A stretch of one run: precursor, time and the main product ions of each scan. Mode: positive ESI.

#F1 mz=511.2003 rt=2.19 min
511.1967 -> 100.0
493.3482 -> 14.5
455.1353 -> 38.6
434.2621 -> 2.7
328.2974 -> 1.7
321.0351 -> 2.5
258.1110 -> 1.1
185.0770 -> 8.8
184.0744 -> 32.7
166.0685 -> 1.4
125.0017 -> 2.8
105.1092 -> 2.0
104.1071 -> 8.6
86.0971 -> 1.2

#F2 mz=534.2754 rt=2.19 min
534.2706 -> 53.8
489.2156 -> 5.7
478.2121 -> 2.9
433.1535 -> 100.0
377.0934 -> 15.5
321.0289 -> 6.7
244.9981 -> 5.9

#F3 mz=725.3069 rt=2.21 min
725.3008 -> 74.6
531.2909 -> 2.2
237.0820 -> 10.1
195.0355 -> 100.0
116.9685 -> 6.7

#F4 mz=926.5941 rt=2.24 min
548.2934 -> 4.2
531.2683 -> 6.7
438.3783 -> 100.0
421.3510 -> 21.6
396.3602 -> 4.9
395.3546 -> 9.0
394.3564 -> 6.2
379.3278 -> 2.7
378.3293 -> 6.2
377.3291 -> 7.0
239.1503 -> 17.4
197.1339 -> 2.7
195.1208 -> 5.4

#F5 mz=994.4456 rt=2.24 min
994.4498 -> 27.9
977.4081 -> 5.6
921.3433 -> 4.9
865.3182 -> 5.2
865.2895 -> 3.3
506.2430 -> 25.4
489.2144 -> 100.0
433.1520 -> 34.1
377.0912 -> 19.8
321.0281 -> 3.0

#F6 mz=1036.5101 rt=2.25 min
1036.5084 -> 28.8
548.2993 -> 38.1
547.2698 -> 2.0
531.2754 -> 100.0
411.1804 -> 3.0
397.2029 -> 5.5
119.0866 -> 3.9

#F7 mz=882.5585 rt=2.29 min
865.5969 -> 2.7
847.5874 -> 2.9
829.5533 -> 2.2
805.3909 -> 2.7
626.3037 -> 3.1
550.3150 -> 5.5
549.3039 -> 6.3
533.2775 -> 13.5
532.2766 -> 13.6
531.2764 -> 5.9
394.3530 -> 100.0
377.3262 -> 65.2
351.3337 -> 2.9
350.3250 -> 2.3
195.1226 -> 35.1

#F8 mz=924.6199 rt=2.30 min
924.6334 -> 16.8
907.6512 -> 2.1
907.4147 -> 2.0
882.6370 -> 2.4
864.5958 -> 2.4
847.6266 -> 2.0
608.1610 -> 2.5
548.2967 -> 3.6
531.2687 -> 4.2
411.0520 -> 3.3
394.3532 -> 100.0
377.3267 -> 66.5
195.1228 -> 32.1

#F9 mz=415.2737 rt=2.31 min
373.2313 -> 8.2
355.2169 -> 25.3
313.2054 -> 37.1
303.0842 -> 2.4
296.2007 -> 2.3
295.1945 -> 100.0
294.2520 -> 2.8
119.0852 -> 5.3

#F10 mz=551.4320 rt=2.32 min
551.4335 -> 86.5
534.2899 -> 95.9
510.1978 -> 12.3
509.2426 -> 2.5
491.3507 -> 2.4
491.2437 -> 2.4
491.2285 -> 4.7
474.1598 -> 2.4
414.1953 -> 6.7
413.3235 -> 2.2
413.1866 -> 2.2
400.2180 -> 5.1
357.2915 -> 4.8
356.2877 -> 5.5
331.2113 -> 2.6
313.2051 -> 26.1
310.1323 -> 3.8
295.1943 -> 100.0
238.1653 -> 4.9
237.1672 -> 5.5
232.9830 -> 2.2
134.0698 -> 2.9
133.0643 -> 3.8
120.0902 -> 9.5
119.0861 -> 23.5
59.0627 -> 2.8

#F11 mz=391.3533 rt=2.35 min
374.2924 -> 13.0
356.2023 -> 48.5
328.2877 -> 4.0
328.2659 -> 8.1
315.1523 -> 17.8
286.2098 -> 22.7
197.0392 -> 9.4
196.0368 -> 14.1
195.0405 -> 24.9
177.0857 -> 19.3
167.0318 -> 27.4
149.0361 -> 10.9
149.0223 -> 79.6
116.9684 -> 9.7
109.0962 -> 4.7
81.0684 -> 8.0
59.0629 -> 100.0

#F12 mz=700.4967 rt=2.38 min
700.4977 -> 100.0
683.4951 -> 6.6
683.4632 -> 16.9
665.4656 -> 80.7
647.4807 -> 14.6
647.4453 -> 23.6
642.4322 -> 3.7
640.4269 -> 4.6
629.4832 -> 7.9
629.4572 -> 3.9
547.4123 -> 7.5
547.3863 -> 13.6
529.3821 -> 5.8
509.3820 -> 19.9
507.3755 -> 18.1
495.3653 -> 33.6
491.3784 -> 8.0
491.3616 -> 3.7
477.3571 -> 6.3
427.2227 -> 4.2
409.2240 -> 18.9
401.2149 -> 25.4
383.2132 -> 15.5
353.2670 -> 5.7
279.2266 -> 5.4
227.1255 -> 19.5
213.1060 -> 6.2
171.0977 -> 5.8

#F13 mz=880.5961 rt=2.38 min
820.6182 -> 2.3
820.5373 -> 4.6
548.3027 -> 46.4
531.2741 -> 100.0
411.1763 -> 4.0
397.1952 -> 6.5
350.3305 -> 17.0
333.3054 -> 7.5
307.1168 -> 3.8
235.1515 -> 2.0
151.0968 -> 6.0
119.0834 -> 3.7

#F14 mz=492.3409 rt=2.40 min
492.3451 -> 100.0
490.7770 -> 1.4
475.3752 -> 3.7
475.2982 -> 17.2
457.3624 -> 2.5
457.3350 -> 0.6
451.0884 -> 2.0
439.3614 -> 1.3
433.2626 -> 6.9
419.2579 -> 1.2
419.2352 -> 7.3
369.0649 -> 0.6
363.1740 -> 10.8
353.1942 -> 2.8
307.1101 -> 6.1
297.2752 -> 0.5
295.1994 -> 0.8
251.0441 -> 4.6
163.0133 -> 1.8
124.9992 -> 1.1
86.0995 -> 0.7

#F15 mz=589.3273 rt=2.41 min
589.3262 -> 100.0
531.2725 -> 0.9
529.3151 -> 0.5
59.0623 -> 14.6

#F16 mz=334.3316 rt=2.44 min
334.3345 -> 100.0
317.2611 -> 34.5
316.2120 -> 38.3
289.2813 -> 7.3
281.2491 -> 21.6
281.0508 -> 28.8
232.9878 -> 6.6
133.0661 -> 92.9
95.0847 -> 4.2

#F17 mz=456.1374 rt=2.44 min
456.1358 -> 100.0
443.1034 -> 7.2
439.3067 -> 1.2
439.2593 -> 1.2
433.1173 -> 14.1
433.0928 -> 1.4
421.3650 -> 1.6
415.1059 -> 6.0
403.3382 -> 5.9
387.0530 -> 11.0
377.0634 -> 9.3
359.0462 -> 11.6
355.2135 -> 3.7
353.2687 -> 1.8
344.9385 -> 1.2
343.0088 -> 1.5
313.2080 -> 3.1
302.9927 -> 1.7
295.1912 -> 10.0
295.0771 -> 1.4
281.0959 -> 5.8
277.0785 -> 1.6
263.0875 -> 1.0
249.0103 -> 0.9
231.1420 -> 3.2
199.1119 -> 1.1
185.1299 -> 2.6
129.0709 -> 0.9

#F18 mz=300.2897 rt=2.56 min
286.9651 -> 8.5
283.2623 -> 71.7
283.1831 -> 100.0
265.2550 -> 32.7
265.1130 -> 24.5
259.0579 -> 32.3
247.2354 -> 15.8
247.1677 -> 23.6
187.1523 -> 6.9
186.9996 -> 27.4
180.9784 -> 13.5
171.0267 -> 26.2
135.1137 -> 5.8
133.0860 -> 23.1
130.9419 -> 22.9
128.1060 -> 22.7
114.9613 -> 5.4
95.0842 -> 19.6
89.0617 -> 18.9

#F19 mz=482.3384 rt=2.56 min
465.2161 -> 10.0
464.3141 -> 32.0
421.2719 -> 11.7
341.3054 -> 100.0
331.1454 -> 26.9
313.1352 -> 3.1
310.3103 -> 10.4
283.1766 -> 7.0
237.1643 -> 5.4
235.1479 -> 26.7
223.1472 -> 4.3
220.1270 -> 8.3
216.0640 -> 2.0

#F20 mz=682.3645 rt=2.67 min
682.3617 -> 100.0
680.1752 -> 0.6
637.3035 -> 23.0
581.2418 -> 13.1
525.1786 -> 3.3
469.1125 -> 0.7
393.0877 -> 1.1
337.0232 -> 0.7

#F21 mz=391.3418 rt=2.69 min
328.2793 -> 6.4
283.1507 -> 8.9
251.0588 -> 13.9
227.1772 -> 18.6
222.8968 -> 10.5
222.7936 -> 5.2
195.1259 -> 100.0
195.0372 -> 11.0
167.0329 -> 8.9
151.0967 -> 6.5
149.1298 -> 8.6
149.0237 -> 70.1
133.0848 -> 20.3
95.0836 -> 3.4
89.0643 -> 16.4

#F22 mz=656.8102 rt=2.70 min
656.8086 -> 5.4
654.3309 -> 3.1
640.3129 -> 11.3
639.3105 -> 100.0
638.3018 -> 3.3
637.3030 -> 22.2
584.2538 -> 3.4
583.2489 -> 42.1
582.2446 -> 10.2
581.2426 -> 6.8
527.1831 -> 10.1
526.1797 -> 4.6
525.1788 -> 2.4
337.0235 -> 2.2

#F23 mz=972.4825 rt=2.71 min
972.4786 -> 15.7
654.3298 -> 25.5
638.3090 -> 3.8
637.3033 -> 100.0
581.2416 -> 16.3
525.1780 -> 2.4

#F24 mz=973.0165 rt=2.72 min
655.3340 -> 12.6
654.3307 -> 25.5
638.3086 -> 52.3
637.3030 -> 100.0
582.2460 -> 6.8
581.2411 -> 17.4
525.1791 -> 2.7

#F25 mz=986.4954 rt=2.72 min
986.4933 -> 20.3
682.3589 -> 82.2
677.2576 -> 2.4
675.2694 -> 2.1
660.2983 -> 2.4
659.2850 -> 3.6
654.3324 -> 18.4
638.3270 -> 3.2
638.3036 -> 10.6
637.3011 -> 100.0
582.2632 -> 6.1
582.2414 -> 3.4
581.2407 -> 25.7
525.1781 -> 4.6

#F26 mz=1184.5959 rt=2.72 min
1184.5928 -> 33.2
637.3064 -> 5.0
548.2963 -> 10.5
531.2738 -> 100.0
411.1790 -> 2.4
397.2033 -> 5.1
119.0865 -> 2.7

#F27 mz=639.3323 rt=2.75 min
622.3141 -> 6.2
583.2473 -> 100.0
582.2455 -> 21.5
527.1841 -> 22.5
526.1827 -> 10.7
471.1217 -> 3.6
470.1229 -> 2.4
395.0914 -> 3.8
394.0872 -> 4.3
393.0841 -> 2.5
339.0302 -> 3.1
338.0278 -> 4.3
337.0231 -> 3.8

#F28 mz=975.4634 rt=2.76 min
975.4608 -> 79.4
966.9456 -> 5.5
660.2897 -> 35.1
659.2856 -> 84.6
655.3324 -> 7.9
654.3286 -> 12.8
640.3121 -> 3.5
639.3094 -> 6.2
638.3085 -> 48.3
637.3033 -> 100.0
582.2451 -> 7.6
581.2419 -> 19.6
525.1790 -> 2.7

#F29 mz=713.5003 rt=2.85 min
713.5007 -> 100.0
696.4974 -> 76.9
695.4037 -> 4.5
678.4695 -> 83.9
677.4006 -> 4.4
654.3123 -> 9.2
653.2987 -> 9.0
638.3102 -> 9.7
637.3101 -> 22.8
581.2435 -> 47.2
525.1793 -> 22.7
519.4094 -> 17.5
510.3919 -> 7.7
508.4046 -> 11.5
492.3905 -> 8.3
436.3555 -> 3.6
417.3350 -> 6.1
414.2427 -> 14.5
414.2112 -> 7.4
413.2259 -> 12.1
393.0888 -> 12.0
227.1271 -> 4.8
217.0088 -> 5.6
195.0349 -> 3.6
183.1936 -> 8.2
182.1921 -> 12.1
172.1153 -> 4.9
170.1164 -> 4.9

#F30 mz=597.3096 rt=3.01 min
597.3077 -> 100.0
595.4167 -> 0.7
580.5070 -> 1.0
579.4960 -> 2.0
562.4897 -> 5.9
561.4821 -> 0.8
561.4600 -> 0.6
544.4785 -> 2.3
543.4841 -> 0.6
537.2794 -> 1.0
537.1935 -> 0.7
534.4477 -> 0.6
526.4697 -> 0.6
455.1419 -> 1.1
455.1222 -> 0.5
403.2205 -> 0.6
317.2661 -> 1.2
299.2577 -> 0.9
281.2465 -> 2.2
279.2350 -> 0.6
195.0385 -> 0.8
59.0634 -> 11.1

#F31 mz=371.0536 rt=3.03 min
371.0512 -> 100.0
329.0181 -> 36.1
310.9849 -> 14.0
268.9609 -> 8.7
268.2681 -> 4.3
266.9994 -> 17.3
195.0384 -> 60.8
184.8521 -> 3.6
116.9698 -> 28.7
59.0646 -> 34.7

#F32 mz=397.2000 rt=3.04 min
397.2021 -> 100.0
380.2284 -> 9.8
295.0432 -> 8.6
277.0331 -> 25.1
256.9685 -> 4.0
256.9590 -> 12.1
250.0907 -> 7.9
171.1164 -> 13.1
150.0233 -> 30.7
149.0328 -> 11.8
149.0232 -> 32.2
133.0652 -> 11.6
119.0840 -> 46.9
102.0627 -> 5.1
101.0592 -> 16.4
69.0339 -> 4.2

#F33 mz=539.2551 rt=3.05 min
539.2561 -> 100.0
522.3988 -> 2.4
521.3881 -> 9.7
483.1999 -> 9.4
483.1622 -> 16.4
231.0660 -> 1.6
184.0749 -> 10.8
175.0228 -> 2.8
159.0804 -> 24.0
131.0896 -> 2.4
131.0589 -> 4.9
131.0468 -> 3.7
129.0656 -> 7.2
119.0849 -> 3.5
107.0565 -> 10.4

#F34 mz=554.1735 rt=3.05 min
554.1808 -> 23.9
552.4822 -> 3.1
519.1545 -> 5.2
519.1247 -> 3.0
445.1127 -> 4.8
429.0940 -> 4.1
420.2006 -> 2.7
420.1838 -> 5.6
419.1827 -> 6.7
371.1022 -> 100.0
355.0686 -> 68.2
341.0271 -> 4.5
299.0613 -> 4.2
297.0878 -> 3.9
297.0717 -> 2.5
281.0515 -> 26.0
266.9994 -> 23.9
265.0161 -> 5.6
225.0441 -> 3.4
223.0634 -> 34.5
209.0145 -> 2.4
207.0320 -> 12.9
73.0504 -> 5.2

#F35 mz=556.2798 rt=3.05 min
539.2552 -> 100.0
539.1523 -> 9.4
483.1920 -> 9.3
373.0998 -> 33.0
372.1002 -> 13.0
371.1036 -> 13.3
357.0674 -> 18.1
356.0598 -> 4.3
355.0703 -> 6.1
299.0822 -> 5.8
283.0519 -> 6.2
281.0489 -> 2.2
267.0009 -> 3.7
253.1224 -> 2.4
231.0779 -> 6.1
225.0727 -> 2.1
223.0610 -> 5.1
195.0372 -> 2.1
175.0158 -> 5.7
159.0802 -> 19.8
131.0867 -> 2.5

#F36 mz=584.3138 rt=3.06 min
584.3126 -> 100.0
567.4672 -> 5.1
549.4155 -> 10.0
539.2919 -> 11.2
539.2578 -> 79.4
531.4513 -> 7.4
483.1969 -> 3.5
372.0612 -> 10.3
371.2282 -> 10.3
371.0493 -> 6.2
231.0725 -> 1.6
223.0605 -> 3.2
196.0452 -> 3.0
195.0356 -> 14.2
175.0190 -> 7.1
159.0809 -> 10.1
133.0782 -> 2.5
107.0497 -> 5.5
59.0622 -> 4.9

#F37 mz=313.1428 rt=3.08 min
313.1403 -> 48.9
295.2203 -> 35.6
239.0742 -> 4.3
205.0867 -> 21.8
149.0252 -> 97.3
119.0889 -> 18.1
91.0559 -> 100.0
65.0437 -> 2.2

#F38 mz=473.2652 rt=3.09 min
473.2654 -> 100.0
438.4078 -> 1.4
279.0898 -> 10.0
237.0853 -> 7.1
195.0355 -> 21.2
116.9684 -> 5.2
88.0813 -> 3.2
59.9078 -> 0.5
59.0630 -> 24.1

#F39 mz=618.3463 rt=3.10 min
601.4478 -> 7.8
573.3113 -> 21.0
531.2780 -> 100.0
509.4051 -> 7.2
435.1640 -> 10.0
411.2061 -> 6.5
411.1747 -> 3.2
397.1912 -> 4.8
345.1614 -> 8.9
338.2363 -> 5.9
337.2339 -> 4.4
307.1132 -> 5.6
263.1335 -> 3.9
195.0299 -> 3.3
184.0751 -> 9.7
161.1346 -> 7.4
133.0624 -> 2.8
119.0882 -> 24.5
88.0785 -> 20.7
70.0680 -> 2.0

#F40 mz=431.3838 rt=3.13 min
431.3857 -> 100.0
413.3486 -> 1.0
386.3204 -> 4.0
312.3056 -> 7.2
244.1900 -> 9.5
237.0837 -> 34.0
228.1976 -> 12.6
227.1947 -> 3.4
209.1778 -> 2.9
209.1517 -> 1.4
208.1706 -> 2.9
198.1837 -> 2.1
195.0352 -> 20.3
193.1584 -> 5.3
175.1453 -> 2.7
173.1323 -> 7.8
163.1526 -> 3.2
121.0993 -> 1.7
116.9663 -> 10.5
111.0851 -> 1.1
109.1037 -> 2.1
97.1035 -> 2.2
95.0850 -> 3.8
91.0576 -> 2.9
81.0705 -> 3.2

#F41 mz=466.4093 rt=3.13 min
466.4034 -> 100.0
449.3968 -> 14.0
431.3551 -> 61.8
312.3355 -> 5.8
294.3196 -> 45.4
239.1489 -> 7.7
133.0838 -> 22.9
69.0836 -> 2.7
59.0591 -> 5.1

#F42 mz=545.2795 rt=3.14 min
545.2767 -> 44.6
435.1663 -> 100.0
379.1215 -> 5.7
379.1032 -> 9.5
361.0893 -> 2.2
229.0014 -> 36.8
183.0409 -> 18.2
165.0307 -> 5.3

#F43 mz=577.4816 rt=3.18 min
577.4821 -> 19.4
559.4691 -> 16.5
542.3710 -> 4.9
541.4606 -> 2.5
532.2768 -> 100.0
531.2750 -> 8.1
517.2545 -> 14.1
412.1931 -> 3.1
405.3755 -> 4.2
398.2066 -> 6.3
397.2043 -> 3.0
355.2864 -> 2.3
308.1176 -> 2.3
307.1160 -> 2.1
264.1318 -> 5.8
263.1291 -> 7.9
250.9967 -> 2.5
235.1491 -> 3.4
232.9843 -> 2.6
195.0364 -> 6.4
133.0660 -> 4.9
120.0899 -> 9.6
119.0862 -> 27.4

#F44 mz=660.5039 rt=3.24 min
660.4984 -> 67.1
643.4757 -> 59.7
625.4670 -> 100.0
483.3685 -> 29.0
455.3726 -> 18.8
387.2388 -> 42.6
369.2279 -> 35.9
367.2879 -> 2.1
313.2759 -> 10.7
245.1386 -> 6.8
227.1285 -> 9.0
171.1021 -> 9.0
125.0962 -> 2.8

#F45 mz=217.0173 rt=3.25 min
217.0173 -> 100.0
176.0640 -> 1.2
175.9878 -> 0.9
173.0827 -> 9.5
155.0699 -> 11.9
127.0767 -> 1.5
111.0513 -> 1.0
111.0442 -> 2.6
99.0459 -> 1.3
83.0486 -> 2.5
55.0575 -> 1.3

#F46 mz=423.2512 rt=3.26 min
423.2523 -> 30.1
400.2359 -> 3.9
382.2243 -> 37.8
359.2117 -> 11.5
359.2018 -> 3.3
341.1988 -> 100.0
340.1439 -> 5.9
283.1129 -> 2.4
241.0673 -> 3.9
229.0674 -> 4.3
213.0376 -> 3.6
199.0252 -> 5.9
195.0692 -> 4.0
195.0345 -> 3.5
187.0281 -> 5.6
185.0094 -> 3.6
181.0477 -> 5.7
173.0121 -> 9.0
170.9922 -> 11.0
169.0507 -> 3.0
158.9932 -> 6.8
156.9780 -> 9.2
155.0331 -> 2.7
153.0213 -> 2.6
152.9951 -> 4.0
127.0030 -> 3.2
116.9840 -> 2.5
98.9633 -> 2.8

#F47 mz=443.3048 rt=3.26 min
443.3071 -> 2.5
401.2492 -> 4.4
383.2452 -> 30.4
359.2420 -> 2.6
341.2349 -> 23.3
327.2253 -> 5.0
323.2251 -> 100.0
309.2100 -> 26.5
98.9750 -> 2.6

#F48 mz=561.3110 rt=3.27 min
561.3093 -> 28.9
526.4033 -> 5.2
367.2774 -> 9.9
367.2198 -> 2.9
340.2889 -> 2.8
217.0181 -> 100.0

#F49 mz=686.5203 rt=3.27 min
686.5172 -> 64.5
669.4962 -> 64.2
669.3187 -> 5.3
668.4781 -> 2.6
651.4828 -> 100.0
642.2990 -> 2.1
633.4915 -> 4.9
509.3827 -> 45.1
481.3900 -> 32.5
401.2050 -> 3.1
395.2427 -> 2.0
387.2373 -> 46.3
369.2260 -> 31.8
339.3051 -> 2.7
339.2862 -> 7.8
328.2923 -> 5.0
245.1369 -> 4.5
227.1298 -> 12.0
219.1814 -> 2.7
171.1008 -> 7.9
125.0976 -> 2.7

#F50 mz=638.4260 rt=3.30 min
638.4279 -> 100.0
621.3173 -> 3.7
621.2953 -> 1.7
582.2720 -> 1.4
582.2413 -> 1.5
578.2963 -> 1.7
578.2686 -> 2.2
537.2283 -> 4.4
526.1780 -> 0.7
518.2527 -> 7.6
517.2513 -> 1.1
475.2853 -> 1.1
363.1729 -> 0.9
253.0895 -> 0.5
184.0728 -> 0.5
59.0629 -> 22.4
58.8883 -> 0.8

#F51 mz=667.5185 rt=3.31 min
667.5154 -> 100.0
650.3130 -> 3.0
649.5120 -> 2.3
626.0978 -> 14.2
625.5092 -> 2.9
625.1179 -> 1.1
625.0914 -> 2.2
610.0576 -> 2.3
607.4935 -> 42.4
401.2658 -> 1.1
383.2468 -> 6.5
341.2370 -> 13.7
327.2198 -> 2.9
323.2261 -> 48.3
309.2123 -> 15.3
195.0359 -> 3.0

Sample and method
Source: Homo sapiens
Clinical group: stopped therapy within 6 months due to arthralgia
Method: positive mode
Time: baseline
Material: serum
Treatment: before aromatase inhibitor therapy
Dataset: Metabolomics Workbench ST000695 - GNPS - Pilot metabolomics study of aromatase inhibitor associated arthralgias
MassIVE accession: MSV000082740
